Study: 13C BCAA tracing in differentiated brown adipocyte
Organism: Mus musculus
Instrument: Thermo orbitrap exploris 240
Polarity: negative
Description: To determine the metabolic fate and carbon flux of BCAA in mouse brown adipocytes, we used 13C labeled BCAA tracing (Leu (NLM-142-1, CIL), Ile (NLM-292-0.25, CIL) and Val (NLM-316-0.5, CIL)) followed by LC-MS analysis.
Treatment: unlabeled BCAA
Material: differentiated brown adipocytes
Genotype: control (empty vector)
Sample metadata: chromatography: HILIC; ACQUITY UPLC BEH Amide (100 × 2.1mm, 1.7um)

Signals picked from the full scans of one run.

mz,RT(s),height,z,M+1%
392.9260,88,8.6e4,-,-
165.0557,89,7.4e5,-,-
197.0433,89,7.1e5,-,-
200.0176,89,4.1e5,-,-
79.9573,89,3.3e5,-,-
123.9752,89,2.2e5,-,-
209.0669,89,2.0e5,-,-
158.9391,89,1.9e5,-,-
305.0121,89,1.3e5,-,-
145.0507,89,9.9e4,-,-
202.0739,90,1.1e6,-,-
328.9782,90,7.4e5,1,18
87.0451,90,7.3e5,-,-
119.0351,90,3.2e5,-,-
342.9544,90,2.9e5,-,-
163.0401,90,2.6e5,-,-
439.0298,90,1.0e5,-,-
174.9958,90,8.8e4,-,-
94.9251,90,7.9e4,-,-
112.9993,90,7.8e4,-,-
188.9456,91,7.8e5,-,-
151.0071,91,6.0e5,-,-
292.9312,91,3.6e5,-,-
190.9578,91,3.5e5,-,-
308.9942,91,2.5e5,-,-
357.1552,91,2.0e5,-,-
487.0933,91,1.8e5,-,-
122.9728,91,1.8e5,-,-
310.9912,91,1.7e5,-,-
122.9803,91,1.2e5,-,-
460.8483,91,9.8e4,-,-
235.9849,91,8.9e4,-,-
147.9622,91,4.0e5,-,-
268.9409,91,3.8e5,-,-
223.9272,91,2.3e5,-,-
266.9906,91,1.6e5,-,-
489.0904,91,1.3e5,-,-
80.9651,91,9.0e4,-,-
184.0091,91,8.6e4,-,-
202.1119,91,8.1e4,-,-
332.8954,92,1.1e5,-,-
485.8700,92,9.8e4,-,-
113.9913,93,1.4e5,-,-
188.9650,93,1.1e5,-,-
132.8679,93,8.2e4,-,-
190.9543,94,8.7e5,-,-
190.9439,94,5.7e5,-,-
334.9170,94,2.9e5,-,-
175.0361,94,1.3e5,-,-
180.9344,94,1.1e5,-,-
194.8559,94,9.7e4,-,-
358.9065,94,9.1e4,-,-
289.1017,94,9.0e4,-,-
148.9559,95,9.3e5,1,9
393.8823,95,1.5e5,-,-
211.0723,95,9.2e4,-,-
121.9997,95,8.5e4,-,-
363.9994,95,8.3e4,-,-
612.8332,95,8.2e4,-,-
350.8898,95,8.1e4,-,-
203.0742,96,6.1e5,-,-
145.9651,96,5.7e5,-,-
285.1823,96,4.4e5,1,20
288.1567,96,4.2e5,1,20
341.0097,96,2.1e5,-,-
277.9236,96,2.0e5,-,-
276.9297,96,1.1e5,-,-
134.8947,96,1.0e5,-,-
158.0612,96,8.7e4,-,-
487.0479,96,8.5e4,-,-
202.0441,96,8.1e4,-,-
188.9590,97,4.2e5,-,-
261.1376,97,2.4e5,-,-
193.0257,97,1.5e5,-,-
416.1230,97,1.2e5,-,-
487.8670,97,1.2e5,-,-
341.2078,97,1.2e5,-,-
263.1347,97,1.2e5,-,-
357.1011,97,1.0e5,-,-
353.9178,97,1.0e5,-,-
151.0514,97,9.7e4,-,-
247.9177,97,9.7e4,-,-
202.0468,97,8.7e4,-,-
358.9579,97,8.5e4,-,-
261.0052,97,8.4e4,-,-
168.9893,97,7.9e4,-,-
377.9083,98,1.7e5,-,-
344.9515,98,1.6e5,-,-
211.0277,98,1.1e5,-,-
540.9189,98,9.8e4,-,-
115.0428,98,1.1e6,1,13
188.9566,98,8.4e5,-,-
115.0434,98,5.7e5,-,-
406.8834,98,3.1e5,-,-
417.1167,98,2.6e5,1,23
124.9801,98,2.2e5,-,-
343.0068,98,1.7e5,-,-
159.0299,98,1.5e5,-,-
248.0802,98,1.4e5,-,-
289.9802,98,1.0e5,-,-
